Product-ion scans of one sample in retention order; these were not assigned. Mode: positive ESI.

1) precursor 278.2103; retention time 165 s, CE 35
1. {260.1628, 0.561}
2. {278.2102, 1.000}

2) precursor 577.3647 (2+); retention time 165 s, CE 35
1. {133.0852, 1.000}
2. {168.3825, 0.139}
3. {173.4597, 0.251}
4. {177.1112, 0.342}
5. {199.1245, 0.145}
6. {221.1370, 0.208}
7. {243.1513, 0.152}
8. {387.3561, 0.144}
9. {785.4924, 0.188}
10. {820.4070, 0.150}
11. {835.9293, 0.148}
12. {905.4240, 0.142}
13. {964.5458, 0.167}
14. {1132.4524, 0.165}

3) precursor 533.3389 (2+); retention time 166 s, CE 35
1. {131.0697, 0.080}
2. {133.0852, 1.000}
3. {147.3486, 0.075}
4. {147.3595, 0.073}
5. {147.3692, 0.074}
6. {173.4647, 0.084}
7. {177.1114, 0.500}
8. {199.1246, 0.164}
9. {221.1377, 0.248}
10. {353.2155, 0.127}
11. {516.3119, 0.117}
12. {516.8138, 0.114}
13. {828.5113, 0.083}
14. {829.5253, 0.076}

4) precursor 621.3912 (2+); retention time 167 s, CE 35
1. {133.0853, 1.000}
2. {173.4622, 0.769}
3. {175.0961, 0.120}
4. {177.1115, 0.438}
5. {199.1245, 0.120}
6. {207.6382, 0.101}
7. {221.1376, 0.256}
8. {229.6513, 0.094}
9. {397.2409, 0.118}
10. {613.3776, 0.126}
11. {801.7075, 0.094}
12. {811.4898, 0.122}
13. {825.6392, 0.096}
14. {828.5109, 0.100}

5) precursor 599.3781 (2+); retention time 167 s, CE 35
1. {133.0852, 0.590}
2. {173.4622, 1.000}
3. {177.1115, 0.378}
4. {192.9421, 0.104}
5. {209.6546, 0.092}
6. {243.1506, 0.129}
7. {246.7845, 0.096}
8. {262.8078, 0.109}
9. {272.9586, 0.103}
10. {312.2550, 0.102}
11. {392.8360, 0.108}
12. {517.5162, 0.106}
13. {899.8013, 0.125}
14. {1128.5303, 0.138}

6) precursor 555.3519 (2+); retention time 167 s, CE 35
1. {133.0852, 0.804}
2. {155.0982, 0.110}
3. {170.1262, 0.075}
4. {173.4617, 1.000}
5. {177.1115, 0.315}
6. {181.6245, 0.074}
7. {199.1265, 0.078}
8. {221.1374, 0.243}
9. {251.6652, 0.080}
10. {320.9383, 0.084}
11. {343.2763, 0.084}
12. {352.7659, 0.091}
13. {408.7440, 0.089}
14. {469.5517, 0.092}

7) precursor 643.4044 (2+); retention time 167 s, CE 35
1. {133.0853, 1.000}
2. {134.0887, 0.152}
3. {173.4643, 0.368}
4. {177.1115, 0.141}
5. {235.9725, 0.144}
6. {249.2860, 0.134}
7. {332.4041, 0.127}
8. {355.5042, 0.133}
9. {374.2774, 0.132}
10. {595.5208, 0.131}
11. {604.5316, 0.134}
12. {730.0363, 0.136}
13. {927.6328, 0.138}
14. {1153.6588, 0.166}

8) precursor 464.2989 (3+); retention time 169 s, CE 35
1. {133.0853, 1.000}
2. {134.0888, 0.084}
3. {173.4573, 0.076}
4. {177.1114, 0.646}
5. {199.1246, 0.216}
6. {221.1373, 0.367}
7. {243.1501, 0.087}
8. {265.1634, 0.080}
9. {309.1890, 0.096}
10. {397.2408, 0.076}
11. {447.4035, 0.116}
12. {547.3319, 0.079}
13. {591.3547, 0.083}
14. {679.4058, 0.077}

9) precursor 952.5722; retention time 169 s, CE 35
1. {100.8828, 0.410}
2. {109.8786, 0.444}
3. {148.1240, 0.665}
4. {174.1783, 0.719}
5. {181.9352, 0.813}
6. {192.9478, 0.722}
7. {198.2219, 0.619}
8. {349.1310, 0.720}
9. {553.2357, 1.000}
10. {689.6333, 0.881}
11. {901.5752, 0.783}
12. {943.8381, 0.824}

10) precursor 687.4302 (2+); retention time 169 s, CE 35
1. {133.0853, 1.000}
2. {173.4572, 0.557}
3. {173.4669, 0.254}
4. {177.1115, 0.398}
5. {199.1248, 0.235}
6. {221.1376, 0.334}
7. {243.1507, 0.123}
8. {265.1632, 0.117}
9. {353.2159, 0.133}
10. {678.9170, 0.103}
11. {916.5682, 0.107}
12. {1004.6109, 0.130}
13. {1048.6472, 0.176}
14. {1137.6995, 0.099}

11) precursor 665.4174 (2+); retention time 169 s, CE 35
1. {133.0853, 1.000}
2. {147.3411, 0.152}
3. {147.3508, 0.191}
4. {147.3606, 0.199}
5. {173.4570, 0.124}
6. {173.4641, 0.170}
7. {177.1115, 0.613}
8. {221.1373, 0.321}
9. {243.1508, 0.138}
10. {267.6718, 0.125}
11. {353.2161, 0.142}
12. {656.9047, 0.169}
13. {788.8727, 0.144}
14. {916.5690, 0.146}

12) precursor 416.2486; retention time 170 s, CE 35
1. {72.0803, 0.633}
2. {89.0593, 1.000}
3. {160.1926, 0.577}
4. {201.9505, 0.567}
5. {297.7890, 0.565}

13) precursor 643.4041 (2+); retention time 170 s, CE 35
1. {117.0904, 0.078}
2. {124.0800, 0.103}
3. {133.0853, 1.000}
4. {155.0980, 0.086}
5. {173.4642, 0.070}
6. {175.0956, 0.063}
7. {177.1115, 0.416}
8. {199.1247, 0.123}
9. {221.1377, 0.201}
10. {229.6509, 0.069}
11. {353.2150, 0.056}
12. {828.5087, 0.059}
13. {960.5940, 0.068}
14. {1004.6237, 0.054}

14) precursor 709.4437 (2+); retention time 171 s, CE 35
1. {124.0801, 0.069}
2. {133.0853, 1.000}
3. {134.0889, 0.093}
4. {142.3424, 0.060}
5. {173.4139, 0.073}
6. {173.4586, 0.758}
7. {177.1114, 0.461}
8. {189.8411, 0.060}
9. {199.1241, 0.063}
10. {221.1374, 0.194}
11. {300.3216, 0.073}
12. {312.2405, 0.074}
13. {515.7393, 0.073}
14. {1111.7477, 0.081}

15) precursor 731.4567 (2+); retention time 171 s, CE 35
1. {133.0853, 1.000}
2. {134.0886, 0.099}
3. {173.4585, 0.486}
4. {177.1115, 0.473}
5. {199.1245, 0.108}
6. {199.6268, 0.083}
7. {221.1375, 0.261}
8. {221.6395, 0.128}
9. {243.1503, 0.116}
10. {309.1899, 0.130}
11. {723.4423, 0.127}
12. {723.9446, 0.111}
13. {1137.6940, 0.131}
14. {1208.7228, 0.091}

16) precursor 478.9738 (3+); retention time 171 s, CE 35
1. {124.0800, 0.075}
2. {133.0853, 1.000}
3. {134.0888, 0.072}
4. {146.0935, 0.074}
5. {155.0984, 0.098}
6. {173.4637, 0.111}
7. {177.1114, 0.463}
8. {199.1245, 0.174}
9. {221.1375, 0.229}
10. {243.1504, 0.104}
11. {265.1630, 0.080}
12. {408.9112, 0.064}
13. {635.3846, 0.112}
14. {740.4628, 0.080}

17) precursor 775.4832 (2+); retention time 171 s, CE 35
1. {133.0853, 1.000}
2. {175.0957, 0.091}
3. {177.1115, 0.465}
4. {199.1246, 0.138}
5. {221.1376, 0.285}
6. {243.1507, 0.106}
7. {251.6638, 0.085}
8. {265.1636, 0.082}
9. {309.1894, 0.094}
10. {353.2162, 0.085}
11. {766.9685, 0.093}
12. {767.4705, 0.158}
13. {775.4815, 0.141}
14. {1269.7765, 0.074}

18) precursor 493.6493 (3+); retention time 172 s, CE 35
1. {133.0853, 1.000}
2. {173.4637, 0.172}
3. {177.1115, 0.438}
4. {199.1243, 0.167}
5. {221.1376, 0.307}
6. {309.1908, 0.149}
7. {318.7912, 0.344}
8. {336.8029, 0.270}
9. {363.7892, 0.317}
10. {381.8000, 0.395}
11. {408.7878, 0.168}
12. {426.7974, 0.275}
13. {471.7948, 0.799}
14. {489.8052, 0.686}

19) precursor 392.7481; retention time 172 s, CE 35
1. {69.9088, 0.824}
2. {81.8787, 0.768}
3. {112.9733, 0.939}
4. {116.0697, 0.769}
5. {136.0658, 0.780}
6. {177.9876, 1.000}
7. {285.0508, 0.882}
8. {356.1281, 0.887}

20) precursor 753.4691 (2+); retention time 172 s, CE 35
1. {131.0696, 0.101}
2. {133.0853, 1.000}
3. {173.4566, 0.167}
4. {173.4660, 0.126}
5. {177.1114, 0.389}
6. {199.1246, 0.090}
7. {221.1375, 0.318}
8. {229.6511, 0.084}
9. {243.1504, 0.124}
10. {753.4700, 0.125}
11. {1048.6432, 0.069}
12. {1092.6732, 0.071}
13. {1224.7472, 0.088}
14. {1225.7556, 0.073}

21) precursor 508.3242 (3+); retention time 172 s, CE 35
1. {133.0853, 1.000}
2. {147.3562, 0.076}
3. {147.3648, 0.075}
4. {155.0984, 0.087}
5. {173.4594, 0.084}
6. {175.0954, 0.064}
7. {177.1114, 0.557}
8. {199.1242, 0.235}
9. {221.1375, 0.432}
10. {229.6507, 0.096}
11. {243.1505, 0.152}
12. {265.1636, 0.096}
13. {309.1894, 0.118}
14. {397.2421, 0.075}

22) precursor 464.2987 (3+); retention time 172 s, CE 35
1. {131.0697, 0.086}
2. {133.0852, 1.000}
3. {155.0982, 0.139}
4. {173.4626, 0.258}
5. {177.1114, 0.368}
6. {195.1227, 0.090}
7. {199.1246, 0.217}
8. {221.1374, 0.338}
9. {239.1483, 0.090}
10. {447.4034, 0.422}
11. {469.2817, 0.089}
12. {535.1173, 0.095}
13. {1088.5695, 0.086}
14. {1296.5450, 0.097}

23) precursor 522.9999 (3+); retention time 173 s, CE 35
1. {133.0854, 1.000}
2. {134.0887, 0.125}
3. {155.0986, 0.120}
4. {173.4592, 0.214}
5. {177.1114, 0.602}
6. {178.1148, 0.087}
7. {199.1246, 0.284}
8. {199.6263, 0.119}
9. {221.1375, 0.330}
10. {221.6394, 0.145}
11. {229.6510, 0.080}
12. {265.1638, 0.079}
13. {283.1743, 0.119}
14. {507.4238, 0.086}

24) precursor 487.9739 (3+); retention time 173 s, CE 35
1. {133.0854, 1.000}
2. {147.3536, 0.649}
3. {147.3626, 0.870}
4. {147.3728, 0.607}
5. {147.3819, 0.679}
6. {147.3910, 0.421}
7. {173.4591, 0.806}
8. {177.1121, 0.564}
9. {183.0876, 0.501}
10. {198.5509, 0.412}
11. {317.6125, 0.503}
12. {442.8407, 0.499}
13. {445.2605, 0.512}
14. {1129.9070, 0.573}

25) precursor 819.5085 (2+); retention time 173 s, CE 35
1. {173.4604, 1.000}
2. {177.1115, 0.115}
3. {241.6000, 0.072}
4. {310.4318, 0.065}
5. {349.8075, 0.068}
6. {350.3336, 0.080}
7. {366.5862, 0.066}
8. {414.7235, 0.067}
9. {669.0181, 0.079}
10. {821.4985, 0.086}
11. {821.5876, 0.215}
12. {987.8473, 0.069}
13. {1081.1646, 0.070}
14. {1115.2535, 0.069}

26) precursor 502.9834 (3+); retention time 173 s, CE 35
1. {133.0852, 0.256}
2. {142.1619, 0.129}
3. {173.4633, 1.000}
4. {218.0504, 0.127}
5. {320.7258, 0.117}
6. {370.5098, 0.116}
7. {420.5829, 0.114}
8. {444.5244, 0.118}
9. {455.4959, 0.117}
10. {460.6954, 0.112}
11. {493.9043, 0.138}
12. {934.8745, 0.133}
13. {1112.0588, 0.140}
14. {1333.0032, 0.139}

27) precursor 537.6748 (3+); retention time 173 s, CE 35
1. {146.0934, 0.110}
2. {173.4580, 0.149}
3. {173.4653, 0.147}
4. {177.1114, 1.000}
5. {178.1144, 0.165}
6. {199.1245, 0.264}
7. {221.1375, 0.683}
8. {229.6512, 0.209}
9. {243.1499, 0.139}
10. {251.6631, 0.144}
11. {283.1743, 0.116}
12. {309.1902, 0.177}
13. {353.2167, 0.136}
14. {828.5128, 0.122}

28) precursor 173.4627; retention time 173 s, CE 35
1. {55.9269, 0.616}
2. {72.0119, 0.742}
3. {81.0650, 0.609}
4. {87.8787, 0.725}
5. {114.0910, 1.000}

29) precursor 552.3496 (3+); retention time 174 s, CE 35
1. {147.3417, 0.483}
2. {147.3519, 0.555}
3. {147.3608, 0.896}
4. {147.3703, 0.612}
5. {147.3784, 0.588}
6. {173.4632, 0.695}
7. {177.1115, 1.000}
8. {213.8482, 0.495}
9. {221.1375, 0.947}
10. {325.1455, 0.501}
11. {772.4336, 0.572}
12. {840.7265, 0.587}
13. {1346.7313, 0.507}
14. {1469.6277, 0.534}

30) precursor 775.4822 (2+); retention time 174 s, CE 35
1. {133.0852, 0.441}
2. {173.4594, 1.000}
3. {177.1116, 0.162}
4. {192.9698, 0.061}
5. {202.8178, 0.067}
6. {234.4188, 0.070}
7. {235.3107, 0.069}
8. {267.2580, 0.073}
9. {321.8909, 0.073}
10. {333.8525, 0.074}
11. {357.4574, 0.065}
12. {884.8408, 0.081}
13. {1108.0128, 0.085}
14. {1380.7021, 0.081}

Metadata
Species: Homo sapiens
Instrument: Obitrap ID-X Tribrid
Study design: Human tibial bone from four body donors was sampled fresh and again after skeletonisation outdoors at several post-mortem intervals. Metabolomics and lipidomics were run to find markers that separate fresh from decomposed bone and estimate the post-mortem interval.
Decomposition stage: Skeletonised
Material: tibial bone
Method: HILIC, positive ESI, metabolomics
Time: 219 days post-mortem
Clinical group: deceased body donor
Study: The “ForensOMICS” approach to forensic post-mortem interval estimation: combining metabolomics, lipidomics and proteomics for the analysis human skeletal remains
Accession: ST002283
